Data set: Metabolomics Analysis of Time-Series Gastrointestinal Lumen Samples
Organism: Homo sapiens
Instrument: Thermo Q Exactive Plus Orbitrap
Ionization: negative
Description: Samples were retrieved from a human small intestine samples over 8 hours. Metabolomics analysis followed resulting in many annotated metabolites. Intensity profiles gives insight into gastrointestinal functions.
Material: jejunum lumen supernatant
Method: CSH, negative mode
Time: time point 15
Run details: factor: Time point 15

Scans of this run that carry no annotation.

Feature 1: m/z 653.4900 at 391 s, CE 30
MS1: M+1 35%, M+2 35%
strong (>30%): 72.6145 105.4238 109.9476 128.9432 159.6833 182.5342 199.4202 403.8377

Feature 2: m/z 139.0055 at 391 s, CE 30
strong (>30%): 96.9586
medium (5-30%): 139.0051
weak (<5%): 85.6946 90.3536

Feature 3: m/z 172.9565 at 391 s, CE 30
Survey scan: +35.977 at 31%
strong (>30%): 154.9458
medium (5-30%): 172.9565
weak (<5%): 76.9684

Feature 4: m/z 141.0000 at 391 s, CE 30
strong (>30%): 75.3402 96.6771 110.7553 115.9896

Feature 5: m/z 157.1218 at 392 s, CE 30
strong (>30%): 113.9246 157.1218
medium (5-30%): 75.0071 93.0526 98.9375
weak (<5%): 88.0777 96.0796 96.9745 113.0953 122.0744

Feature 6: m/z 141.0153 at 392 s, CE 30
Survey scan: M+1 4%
strong (>30%): 80.4077 112.4747

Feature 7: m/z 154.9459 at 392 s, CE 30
strong (>30%): 154.9459
weak (<5%): 72.9914

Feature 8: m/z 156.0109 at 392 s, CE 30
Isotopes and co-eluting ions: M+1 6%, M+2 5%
strong (>30%): 92.0490 156.0110
weak (<5%): 70.9160 78.9717 79.9795 119.8925

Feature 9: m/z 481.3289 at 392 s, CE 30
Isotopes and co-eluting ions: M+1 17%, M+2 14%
strong (>30%): 217.7875 221.8110 304.2205 354.1113 391.2342 430.0031

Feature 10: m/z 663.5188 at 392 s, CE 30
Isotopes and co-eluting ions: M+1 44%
strong (>30%): 101.9756 151.8117 158.0370 203.0431 287.2307 338.6539 398.7133 468.1219 547.5143 625.6373 648.9714

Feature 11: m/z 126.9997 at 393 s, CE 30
strong (>30%): 126.9039

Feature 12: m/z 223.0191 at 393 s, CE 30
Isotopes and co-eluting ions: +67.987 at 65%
strong (>30%): 141.0154
medium (5-30%): 196.7127
weak (<5%): 91.3316 99.0059 103.5828

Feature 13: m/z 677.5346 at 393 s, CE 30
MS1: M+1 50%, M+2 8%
strong (>30%): 199.4243
medium (5-30%): 104.5018 119.4958 190.7122 551.8931 648.5120

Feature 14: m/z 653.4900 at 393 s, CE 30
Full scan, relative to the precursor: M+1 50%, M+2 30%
strong (>30%): 75.1777 85.0772 101.9103 203.0449 357.4512

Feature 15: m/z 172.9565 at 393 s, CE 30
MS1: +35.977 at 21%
strong (>30%): 154.9458
medium (5-30%): 172.9564
weak (<5%): 76.9685 94.9790 154.9762

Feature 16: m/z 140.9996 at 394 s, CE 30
strong (>30%): 80.2978 81.3693 86.0949

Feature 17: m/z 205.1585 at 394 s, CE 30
strong (>30%): 205.1586
weak (<5%): 82.9780 203.0472

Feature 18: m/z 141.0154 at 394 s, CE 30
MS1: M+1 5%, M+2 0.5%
strong (>30%): 70.5150 124.3518 141.0184

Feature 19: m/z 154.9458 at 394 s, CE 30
strong (>30%): 154.9458
weak (<5%): 72.9914 76.6031 90.1471 123.3082

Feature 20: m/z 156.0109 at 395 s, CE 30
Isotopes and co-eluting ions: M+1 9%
strong (>30%): 92.0490 156.0110
weak (<5%): 73.9517 78.9718 79.9796

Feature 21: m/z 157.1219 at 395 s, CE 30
strong (>30%): 113.9247 157.1220
medium (5-30%): 75.0073 93.0521 98.9379
weak (<5%): 92.0487 96.9745 115.9753

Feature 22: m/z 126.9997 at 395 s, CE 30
strong (>30%): 79.7591 80.9093 85.4389 124.0588

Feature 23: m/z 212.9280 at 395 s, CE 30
strong (>30%): 147.0996 149.1151
medium (5-30%): 92.0489 93.0522 136.0421 137.0456 140.9999 142.0033 156.0107 157.0148

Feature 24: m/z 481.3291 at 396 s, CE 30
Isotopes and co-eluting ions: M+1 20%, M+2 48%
strong (>30%): 196.8004
medium (5-30%): 73.0193 107.0071 270.1477 304.1973

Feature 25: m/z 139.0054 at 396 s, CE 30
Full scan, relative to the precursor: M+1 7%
strong (>30%): 96.9586
medium (5-30%): 139.0058
weak (<5%): 72.5001 80.9879 127.2591

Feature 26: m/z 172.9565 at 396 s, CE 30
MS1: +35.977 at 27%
strong (>30%): 154.9458
medium (5-30%): 172.9564
weak (<5%): 76.9684 154.9767

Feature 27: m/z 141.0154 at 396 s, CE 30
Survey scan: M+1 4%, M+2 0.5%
strong (>30%): 77.6672 108.4345 125.7010 134.2723

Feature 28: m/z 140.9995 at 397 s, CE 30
strong (>30%): 71.9724 73.7558 102.9074

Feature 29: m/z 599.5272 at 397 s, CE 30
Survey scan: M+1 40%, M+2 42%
strong (>30%): 171.6194 203.0448 266.1198 459.3069

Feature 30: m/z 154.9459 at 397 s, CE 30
strong (>30%): 154.9459
weak (<5%): 72.9914 91.5803

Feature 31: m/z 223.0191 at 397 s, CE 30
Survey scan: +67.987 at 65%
strong (>30%): 141.0155
weak (<5%): 77.9545 198.1390

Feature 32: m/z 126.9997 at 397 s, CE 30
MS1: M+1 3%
strong (>30%): 80.2596 113.3442

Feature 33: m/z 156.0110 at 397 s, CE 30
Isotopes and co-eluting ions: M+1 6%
strong (>30%): 92.0490 156.0110
weak (<5%): 76.0469 78.9717 79.9793

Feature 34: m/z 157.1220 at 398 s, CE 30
strong (>30%): 113.9247 157.1219
medium (5-30%): 75.0072 98.9378
weak (<5%): 93.0526 96.9747 113.0957 119.9546

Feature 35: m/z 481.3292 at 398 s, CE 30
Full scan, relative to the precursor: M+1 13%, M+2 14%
strong (>30%): 158.1226 177.0279 201.7720 409.7136

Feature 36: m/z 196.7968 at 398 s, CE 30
strong (>30%): 78.7402 121.0659 154.9465 161.5030 176.9291

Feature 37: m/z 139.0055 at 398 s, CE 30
strong (>30%): 96.9585 139.0052
medium (5-30%): 79.4136 104.4853 124.5828

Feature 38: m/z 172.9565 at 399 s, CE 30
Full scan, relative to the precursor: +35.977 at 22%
strong (>30%): 154.9458
medium (5-30%): 172.9565
weak (<5%): 76.9684 154.9763

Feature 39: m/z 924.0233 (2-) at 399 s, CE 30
strong (>30%): 101.0228 924.0244
medium (5-30%): 71.0122 73.0282 89.0226 100.0386 108.1526 113.0228 122.8996 153.7632 163.0599 191.1188 247.0812 276.5898 421.5501 1545.2396

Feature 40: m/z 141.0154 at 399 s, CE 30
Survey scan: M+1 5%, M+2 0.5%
strong (>30%): 76.2554 78.2013 104.1426 109.3053 113.8034 130.1168
